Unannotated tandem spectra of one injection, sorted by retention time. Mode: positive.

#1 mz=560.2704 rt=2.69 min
(245.098; 999)
(169.076; 388)
(141.078; 261)
(120.054; 141)
(246.101; 136)
(392.174; 88)
(560.270; 85)
(316.155; 83)
(70.032; 82)
(217.116; 81)
(170.079; 42)
(298.143; 39)

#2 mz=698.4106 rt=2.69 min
(312.181; 999)
(217.101; 717)
(211.126; 547)
(528.300; 547)
(183.129; 475)
(318.155; 422)
(268.152; 245)
(482.294; 232)
(313.184; 220)
(294.170; 206)
(226.102; 206)
(155.059; 187)
(383.222; 183)
(529.302; 157)
(486.252; 145)
(171.055; 142)
(171.092; 138)
(129.077; 132)

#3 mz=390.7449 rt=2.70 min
(244.114; 999)
(147.053; 587)
(84.050; 325)
(70.032; 295)
(129.077; 288)
(183.129; 284)
(341.244; 275)
(130.025; 272)
(181.114; 229)
(227.086; 210)
(169.112; 194)
(211.127; 171)
(86.066; 162)
(323.233; 161)
(120.054; 157)
(197.146; 145)
(197.110; 114)
(200.157; 111)

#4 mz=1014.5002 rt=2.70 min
(1014.497; 999)
(155.058; 149)
(950.499; 124)
(244.114; 123)
(189.068; 121)
(286.128; 117)
(171.055; 117)
(1012.507; 113)
(646.324; 103)
(268.116; 97)
(358.169; 96)
(1011.490; 94)
(882.449; 89)
(997.464; 85)
(647.320; 84)
(726.353; 84)
(951.498; 81)
(415.184; 80)

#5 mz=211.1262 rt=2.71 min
(211.126; 999)
(138.103; 832)
(70.032; 770)
(154.051; 657)
(114.064; 535)
(98.031; 418)
(183.129; 341)
(72.011; 200)
(155.131; 131)
(166.101; 126)
(153.044; 104)
(127.061; 94)
(194.099; 81)
(86.066; 77)
(110.032; 73)
(167.039; 69)
(139.107; 63)
(112.000; 43)

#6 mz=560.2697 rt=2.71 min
(245.098; 999)
(169.076; 404)
(141.078; 279)
(120.054; 148)
(246.101; 135)
(70.032; 101)
(392.174; 94)
(217.117; 78)
(316.154; 75)
(560.270; 74)
(129.077; 54)
(298.142; 40)
(170.079; 35)
(155.059; 35)
(171.055; 34)

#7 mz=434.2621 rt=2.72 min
(244.114; 999)
(129.077; 433)
(147.053; 432)
(247.096; 299)
(70.032; 221)
(216.117; 161)
(245.117; 152)
(302.138; 141)
(315.192; 134)
(227.086; 132)
(130.025; 130)
(169.112; 125)
(428.280; 125)
(369.242; 120)
(297.180; 116)
(120.055; 102)
(169.076; 99)
(353.210; 91)

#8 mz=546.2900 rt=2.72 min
(233.113; 999)
(261.109; 500)
(70.032; 265)
(129.078; 229)
(171.055; 201)
(155.058; 193)
(127.061; 190)
(143.094; 190)
(116.044; 181)
(376.178; 170)
(234.115; 166)
(136.051; 164)
(279.120; 161)
(110.043; 154)
(120.054; 145)
(189.068; 137)
(86.065; 130)
(171.092; 125)

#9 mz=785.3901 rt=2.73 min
(785.393; 999)
(155.059; 849)
(417.212; 708)
(171.055; 698)
(229.085; 588)
(226.103; 514)
(416.207; 511)
(189.068; 499)
(127.061; 493)
(129.077; 431)
(244.114; 423)
(710.358; 368)
(268.115; 339)
(597.269; 334)
(115.060; 313)
(70.031; 311)
(143.058; 304)
(286.128; 265)

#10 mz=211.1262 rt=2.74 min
(211.126; 999)
(138.103; 919)
(70.032; 844)
(98.031; 682)
(154.051; 670)
(114.064; 564)
(183.130; 372)
(72.011; 166)
(155.132; 140)
(127.061; 140)
(153.043; 125)
(86.065; 122)
(194.098; 104)
(110.033; 94)
(167.133; 73)
(166.101; 73)
(139.107; 71)
(209.110; 56)

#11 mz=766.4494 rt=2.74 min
(766.449; 999)
(129.077; 425)
(399.254; 347)
(564.313; 247)
(197.110; 201)
(169.112; 195)
(764.433; 168)
(635.352; 157)
(268.152; 152)
(465.242; 103)
(536.318; 90)
(400.257; 86)
(565.317; 79)
(368.185; 75)
(439.225; 74)
(155.059; 63)
(636.355; 63)
(527.352; 53)

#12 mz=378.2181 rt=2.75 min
(244.150; 999)
(120.054; 949)
(155.059; 643)
(183.129; 390)
(337.214; 365)
(70.032; 275)
(147.089; 240)
(129.077; 210)
(127.061; 198)
(304.680; 190)
(226.139; 176)
(252.119; 171)
(217.116; 160)
(240.155; 160)
(365.209; 147)
(245.153; 125)
(130.061; 103)
(84.050; 93)

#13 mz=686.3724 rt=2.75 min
(444.240; 999)
(199.089; 430)
(181.077; 407)
(246.130; 289)
(215.122; 280)
(294.169; 259)
(445.244; 238)
(155.059; 190)
(171.055; 188)
(171.092; 187)
(133.036; 153)
(312.180; 147)
(427.214; 144)
(129.077; 130)
(86.065; 128)
(189.068; 121)
(70.032; 109)
(243.120; 107)

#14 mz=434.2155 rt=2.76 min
(263.125; 999)
(129.077; 599)
(110.044; 583)
(70.032; 239)
(264.128; 164)
(176.098; 146)
(434.216; 146)
(120.054; 145)
(84.050; 138)
(226.102; 129)
(251.135; 123)
(166.040; 113)
(337.140; 98)
(355.152; 87)
(289.146; 86)
(207.132; 84)
(235.104; 74)
(244.114; 73)

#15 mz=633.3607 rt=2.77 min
(357.204; 999)
(183.129; 968)
(147.053; 599)
(211.126; 567)
(260.146; 299)
(249.145; 217)
(358.207; 200)
(136.051; 196)
(130.025; 134)
(70.032; 123)
(184.133; 120)
(277.141; 118)
(86.065; 100)
(171.055; 92)
(129.077; 89)
(212.129; 87)
(169.113; 79)
(155.059; 70)

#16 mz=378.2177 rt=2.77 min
(120.054; 999)
(244.151; 838)
(155.059; 601)
(337.214; 372)
(183.130; 351)
(70.032; 257)
(129.077; 244)
(147.090; 222)
(252.120; 178)
(127.061; 172)
(365.209; 157)
(226.138; 149)
(304.681; 139)
(240.155; 117)
(84.050; 109)
(110.044; 98)
(217.116; 83)
(245.153; 82)

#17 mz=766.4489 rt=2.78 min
(764.435; 999)
(155.059; 665)
(171.055; 599)
(129.077; 486)
(189.068; 484)
(763.449; 427)
(226.103; 406)
(127.061; 399)
(70.032; 316)
(766.446; 310)
(169.113; 304)
(244.114; 268)
(115.059; 251)
(226.138; 242)
(286.129; 238)
(86.029; 237)
(183.129; 233)
(436.250; 225)

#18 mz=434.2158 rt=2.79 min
(263.125; 999)
(110.044; 561)
(129.077; 558)
(70.032; 244)
(264.128; 171)
(251.136; 158)
(120.054; 148)
(434.216; 137)
(84.050; 130)
(176.098; 130)
(166.040; 129)
(355.153; 127)
(226.102; 118)
(337.142; 96)
(207.132; 92)
(221.123; 83)
(351.242; 81)
(223.138; 79)

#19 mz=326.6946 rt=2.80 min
(244.114; 999)
(147.053; 615)
(169.112; 610)
(70.031; 567)
(185.145; 566)
(86.065; 473)
(130.024; 392)
(183.130; 323)
(213.142; 295)
(227.087; 277)
(84.050; 277)
(72.047; 252)
(211.126; 237)
(116.044; 211)
(197.109; 210)
(324.214; 175)
(129.076; 160)
(136.052; 148)

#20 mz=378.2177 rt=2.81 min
(120.054; 999)
(244.150; 830)
(155.058; 583)
(337.213; 330)
(183.129; 321)
(129.077; 265)
(70.031; 227)
(365.208; 180)
(147.089; 179)
(127.061; 159)
(304.679; 154)
(252.120; 154)
(226.139; 146)
(86.065; 138)
(110.044; 103)
(130.061; 91)
(240.155; 90)
(121.058; 90)

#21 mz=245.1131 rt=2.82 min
(154.051; 999)
(120.054; 521)
(172.091; 212)
(70.032; 164)
(153.043; 128)
(245.113; 82)
(217.116; 76)
(103.026; 74)
(98.031; 62)
(155.054; 55)
(148.053; 36)
(125.045; 34)
(111.999; 32)
(126.053; 31)
(137.046; 30)

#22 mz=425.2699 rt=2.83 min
(211.127; 999)
(169.113; 933)
(183.130; 867)
(197.110; 472)
(70.032; 347)
(116.044; 263)
(155.059; 208)
(215.122; 174)
(310.201; 147)
(212.130; 133)
(86.066; 129)
(217.117; 126)
(184.133; 106)
(244.150; 103)
(170.115; 100)
(337.213; 97)
(120.054; 83)
(312.181; 71)

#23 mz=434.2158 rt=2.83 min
(263.125; 999)
(129.077; 958)
(110.044; 607)
(120.055; 502)
(141.079; 454)
(70.031; 450)
(169.076; 399)
(86.066; 342)
(173.107; 290)
(136.051; 274)
(217.116; 227)
(244.115; 190)
(226.102; 185)
(171.056; 161)
(155.059; 159)
(84.050; 154)
(193.078; 144)
(251.136; 142)

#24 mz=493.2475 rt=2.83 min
(116.044; 999)
(169.112; 548)
(129.077; 519)
(227.087; 508)
(136.051; 497)
(245.113; 382)
(226.139; 369)
(120.054; 362)
(70.032; 329)
(229.139; 298)
(84.050; 254)
(183.129; 253)
(246.116; 234)
(217.116; 228)
(197.110; 220)
(171.055; 210)
(341.173; 181)
(115.060; 180)

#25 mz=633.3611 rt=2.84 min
(211.127; 999)
(183.129; 962)
(633.361; 776)
(292.117; 746)
(293.102; 644)
(339.193; 584)
(310.129; 535)
(520.273; 453)
(452.282; 226)
(242.134; 226)
(86.065; 220)
(247.093; 176)
(521.277; 166)
(324.218; 149)
(212.130; 144)
(182.061; 143)
(70.032; 143)
(340.195; 125)

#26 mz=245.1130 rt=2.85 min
(154.051; 999)
(120.054; 548)
(172.091; 198)
(70.032; 171)
(153.043; 135)
(103.025; 71)
(98.031; 68)
(217.117; 65)
(245.114; 62)
(155.055; 60)
(148.052; 36)
(137.048; 35)
(126.053; 33)
(111.999; 33)
(121.058; 30)

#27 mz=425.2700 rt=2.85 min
(211.127; 999)
(183.129; 960)
(169.113; 902)
(70.032; 504)
(197.110; 497)
(120.054; 385)
(155.059; 351)
(116.044; 253)
(86.066; 211)
(217.116; 209)
(244.151; 189)
(136.051; 155)
(215.121; 144)
(310.202; 138)
(129.077; 133)
(337.214; 131)
(184.133; 120)
(212.129; 119)

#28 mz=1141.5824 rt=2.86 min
(1141.583; 999)
(698.337; 375)
(444.242; 337)
(229.138; 164)
(314.161; 152)
(699.341; 141)
(670.345; 122)
(585.252; 120)
(1138.577; 96)
(244.114; 90)
(1028.488; 81)
(155.059; 78)
(633.364; 75)
(189.067; 73)
(1009.527; 72)
(171.055; 70)
(445.243; 69)
(1139.589; 69)

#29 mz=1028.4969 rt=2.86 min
(502.247; 999)
(713.349; 883)
(1028.496; 781)
(714.352; 351)
(212.086; 345)
(503.251; 268)
(422.234; 267)
(737.385; 227)
(309.146; 110)
(394.238; 102)
(527.244; 99)
(183.129; 97)
(624.299; 97)
(423.236; 92)
(738.387; 90)
(211.127; 81)
(715.353; 76)
(794.409; 74)

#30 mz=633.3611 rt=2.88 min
(183.130; 999)
(211.127; 956)
(292.117; 733)
(633.360; 659)
(293.102; 617)
(339.193; 563)
(310.129; 533)
(520.273; 448)
(86.066; 281)
(242.135; 230)
(452.281; 229)
(247.092; 198)
(70.032; 188)
(189.067; 179)
(212.130; 157)
(521.277; 153)
(171.056; 141)
(324.217; 137)

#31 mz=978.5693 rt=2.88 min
(978.567; 999)
(244.114; 352)
(735.443; 283)
(440.245; 216)
(539.317; 150)
(736.446; 125)
(426.229; 77)
(707.448; 50)
(441.248; 49)
(245.117; 47)
(622.356; 46)
(511.322; 42)
(540.320; 41)
(553.333; 40)
(523.286; 40)
(408.218; 34)
(636.371; 34)
(737.448; 30)

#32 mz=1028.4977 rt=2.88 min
(502.248; 999)
(713.348; 741)
(1028.500; 643)
(414.191; 359)
(212.086; 349)
(189.068; 323)
(714.351; 307)
(422.235; 286)
(244.115; 260)
(155.059; 250)
(229.139; 242)
(503.252; 241)
(171.055; 229)
(737.383; 200)
(70.032; 174)
(286.128; 142)
(285.144; 140)
(624.302; 133)

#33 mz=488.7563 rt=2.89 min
(229.138; 999)
(136.051; 194)
(245.114; 176)
(235.128; 144)
(244.114; 101)
(70.032; 82)
(230.142; 79)
(147.053; 39)
(129.077; 30)

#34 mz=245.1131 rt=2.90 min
(154.051; 999)
(120.054; 882)
(98.031; 254)
(172.091; 164)
(70.032; 161)
(153.043; 136)
(103.026; 106)
(245.113; 87)
(217.117; 69)
(155.054; 54)
(121.058; 50)
(137.046; 35)
(126.053; 35)
(111.999; 31)

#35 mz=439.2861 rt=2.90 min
(229.139; 999)
(326.197; 700)
(183.129; 236)
(70.032; 166)
(230.142; 149)
(211.127; 139)
(327.200; 125)
(126.029; 88)
(86.066; 85)
(98.031; 74)
(195.094; 45)

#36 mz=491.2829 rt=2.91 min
(245.113; 999)
(229.139; 239)
(120.054; 219)
(136.051; 155)
(246.116; 151)
(70.031; 111)
(217.117; 97)
(129.077; 79)
(116.044; 66)
(154.051; 58)
(244.114; 50)
(169.113; 49)
(227.087; 45)
(235.129; 45)
(147.053; 41)
(230.141; 38)
(226.139; 37)
(84.050; 35)

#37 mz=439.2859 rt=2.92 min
(229.138; 999)
(326.197; 666)
(183.129; 210)
(70.032; 200)
(230.142; 143)
(211.126; 137)
(327.200; 124)
(86.066; 94)
(98.031; 89)
(126.029; 88)
(195.094; 41)

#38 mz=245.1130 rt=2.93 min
(154.051; 999)
(120.054; 906)
(98.031; 255)
(172.091; 163)
(70.032; 147)
(153.043; 129)
(103.026; 93)
(245.113; 80)
(217.116; 72)
(155.055; 53)
(121.058; 49)
(126.053; 34)
(125.045; 31)

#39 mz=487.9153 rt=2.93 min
(116.044; 999)
(245.114; 758)
(169.112; 551)
(129.077; 476)
(227.086; 456)
(226.138; 376)
(84.050; 293)
(70.032; 274)
(136.051; 247)
(120.054; 238)
(217.116; 221)
(389.179; 209)
(240.119; 177)
(197.110; 170)
(428.255; 167)
(246.116; 131)
(371.168; 122)
(389.206; 120)

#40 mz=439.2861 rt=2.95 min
(229.139; 999)
(326.197; 604)
(183.129; 288)
(70.032; 225)
(211.126; 164)
(230.142; 144)
(86.065; 120)
(327.200; 116)
(126.029; 101)
(98.031; 88)
(195.094; 45)
(184.133; 32)
(129.077; 30)

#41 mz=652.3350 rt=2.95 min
(279.121; 999)
(211.127; 347)
(183.129; 242)
(136.051; 199)
(652.334; 180)
(280.124; 176)
(233.113; 138)
(374.199; 130)
(442.192; 127)
(261.109; 99)
(70.032; 88)
(212.129; 50)
(539.247; 45)
(356.188; 38)
(184.132; 34)
(443.196; 33)
(375.203; 30)

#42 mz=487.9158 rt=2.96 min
(116.044; 999)
(129.077; 535)
(227.086; 493)
(226.139; 475)
(169.112; 435)
(263.125; 358)
(84.050; 344)
(70.032; 334)
(136.051; 302)
(217.116; 220)
(389.209; 219)
(389.178; 210)
(197.110; 193)
(120.054; 190)
(245.112; 184)
(240.118; 176)
(326.161; 158)
(261.109; 116)

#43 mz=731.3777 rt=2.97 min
(731.377; 999)
(227.085; 587)
(129.077; 386)
(171.056; 363)
(302.160; 337)
(116.044; 336)
(244.150; 287)
(189.068; 275)
(226.139; 261)
(155.059; 252)
(244.115; 234)
(169.112; 223)
(673.844; 222)
(389.177; 219)
(84.050; 209)
(240.118; 200)
(86.065; 184)
(226.102; 178)

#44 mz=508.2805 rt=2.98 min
(244.150; 999)
(136.051; 839)
(337.214; 798)
(217.116; 769)
(365.210; 528)
(155.059; 382)
(233.113; 375)
(183.129; 354)
(261.109; 353)
(245.113; 305)
(252.120; 274)
(120.054; 264)
(70.032; 253)
(147.089; 190)
(426.746; 187)
(338.217; 176)
(226.139; 171)
(304.681; 149)

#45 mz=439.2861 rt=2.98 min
(229.139; 999)
(183.129; 828)
(326.197; 649)
(211.126; 640)
(70.032; 234)
(230.142; 151)
(86.066; 140)
(327.200; 130)
(126.029; 98)
(184.133; 96)
(98.031; 91)
(120.054; 79)
(212.129; 78)
(116.044; 76)
(136.051; 62)
(324.217; 61)
(439.286; 50)
(195.094; 37)

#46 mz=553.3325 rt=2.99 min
(326.197; 999)
(229.139; 841)
(200.121; 273)
(327.200; 220)
(230.142; 125)
(70.032; 73)
(228.118; 55)
(86.066; 51)
(195.094; 45)
(155.096; 45)
(183.093; 44)
(126.030; 42)
(129.077; 41)
(120.054; 33)
(201.124; 30)

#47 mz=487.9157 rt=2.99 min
(116.044; 999)
(129.077; 575)
(226.139; 482)
(227.086; 382)
(169.113; 354)
(136.051; 331)
(70.032; 317)
(84.050; 272)
(120.054; 269)
(263.126; 202)
(389.178; 183)
(197.110; 171)
(217.117; 154)
(240.119; 146)
(245.113; 142)
(389.211; 141)
(326.160; 133)
(102.026; 120)

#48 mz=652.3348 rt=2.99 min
(136.051; 999)
(279.121; 921)
(244.150; 664)
(608.376; 654)
(183.129; 592)
(211.126; 569)
(70.032; 492)
(217.116; 485)
(171.055; 462)
(120.055; 437)
(233.112; 437)
(155.059; 407)
(337.214; 386)
(508.280; 365)
(129.077; 353)
(261.109; 310)
(365.208; 306)
(508.781; 267)

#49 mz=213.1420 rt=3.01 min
(140.120; 999)
(72.047; 308)
(114.064; 229)
(168.117; 217)
(86.065; 186)
(84.049; 150)
(100.047; 108)
(70.031; 106)
(213.142; 96)
(113.007; 92)
(72.011; 91)
(98.031; 83)
(211.127; 79)
(98.068; 73)
(138.104; 72)
(185.144; 69)
(154.051; 51)
(141.122; 46)

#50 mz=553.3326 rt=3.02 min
(326.197; 999)
(229.139; 824)
(327.201; 190)
(200.121; 163)
(230.142; 105)
(70.032; 100)
(247.096; 100)
(263.126; 93)
(183.130; 83)
(360.183; 79)
(211.127; 78)
(129.077; 67)
(86.065; 62)
(201.107; 55)
(120.054; 54)
(195.094; 54)
(228.119; 51)
(126.029; 49)

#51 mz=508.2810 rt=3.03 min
(229.139; 999)
(136.051; 741)
(244.151; 607)
(337.214; 516)
(217.117; 487)
(365.210; 307)
(183.130; 295)
(155.059; 281)
(70.032; 259)
(233.113; 236)
(261.109; 220)
(120.054; 205)
(245.113; 200)
(252.120; 189)
(230.142; 185)
(249.145; 133)
(147.089; 127)
(338.217; 120)

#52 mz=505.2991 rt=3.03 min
(229.138; 999)
(136.051; 749)
(155.059; 414)
(244.150; 390)
(337.214; 366)
(183.129; 343)
(217.116; 310)
(70.032; 290)
(365.210; 193)
(252.120; 180)
(120.054; 172)
(230.142; 137)
(249.145; 132)
(233.113; 117)
(147.089; 115)
(240.155; 105)
(245.113; 103)
(129.077; 102)

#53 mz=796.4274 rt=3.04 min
(520.274; 999)
(339.193; 575)
(310.129; 516)
(292.117; 419)
(183.129; 381)
(293.102; 367)
(521.277; 337)
(211.127; 289)
(249.145; 158)
(277.142; 140)
(340.195; 136)
(242.135; 98)
(136.051; 95)
(374.199; 90)
(311.132; 81)
(171.055; 79)
(101.043; 68)
(294.105; 67)

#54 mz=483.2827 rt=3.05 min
(215.122; 999)
(183.129; 248)
(211.127; 183)
(70.032; 160)
(308.186; 138)
(216.124; 133)
(409.237; 91)
(86.065; 83)
(391.226; 72)
(230.096; 61)
(169.112; 60)
(312.179; 52)
(120.055; 50)
(129.076; 48)
(316.174; 43)
(294.169; 42)
(195.095; 41)
(426.267; 41)

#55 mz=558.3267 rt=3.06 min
(263.125; 999)
(360.183; 940)
(361.186; 234)
(264.129; 184)
(70.032; 88)
(171.128; 82)
(126.029; 54)
(195.094; 52)
(199.126; 45)

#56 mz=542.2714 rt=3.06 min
(263.125; 999)
(169.112; 325)
(70.032; 210)
(264.128; 178)
(197.109; 160)
(136.051; 156)
(226.139; 154)
(129.077; 152)
(405.174; 126)
(326.161; 117)
(120.054; 103)
(217.116; 103)
(84.050; 102)
(166.065; 102)
(341.172; 91)
(519.257; 84)
(181.077; 76)
(245.113; 72)

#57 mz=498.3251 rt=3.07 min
(155.059; 999)
(127.061; 488)
(268.152; 347)
(240.155; 203)
(156.062; 116)
(183.130; 89)
(339.229; 85)
(269.154; 63)
(367.225; 63)
(86.066; 62)
(70.032; 61)
(231.154; 51)
(128.064; 46)
(241.158; 43)
(211.127; 42)
(136.052; 40)
(185.145; 38)
(250.141; 37)

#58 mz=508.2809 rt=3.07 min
(136.051; 999)
(337.213; 785)
(244.150; 748)
(217.117; 711)
(155.059; 693)
(120.054; 532)
(183.129; 495)
(261.109; 405)
(365.210; 405)
(233.113; 389)
(70.032; 376)
(229.138; 319)
(129.076; 315)
(127.061; 313)
(245.114; 307)
(252.120; 262)
(226.138; 233)
(86.066; 224)

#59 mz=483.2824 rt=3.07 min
(215.122; 999)
(211.127; 217)
(183.129; 202)
(70.032; 170)
(216.124; 133)
(308.186; 129)
(409.237; 114)
(86.065; 98)
(391.227; 81)
(129.077; 67)
(136.051; 62)
(120.055; 57)
(169.112; 55)
(195.094; 54)
(312.182; 54)
(316.177; 53)
(294.168; 51)
(155.059; 47)

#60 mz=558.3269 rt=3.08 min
(263.125; 999)
(360.183; 874)
(361.186; 225)
(264.129; 185)
(70.032; 95)
(171.128; 77)
(195.094; 56)
(126.029; 55)
(199.125; 42)

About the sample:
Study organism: Skin microbe isolates
MS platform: impact HD
Medium: TSB
Extract: SPE HLB, 100% MeOH elution
Material: culture extract of skin isolate
Setting: human skin isolate
Data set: Human Skin Microbiome Isolates
Accession: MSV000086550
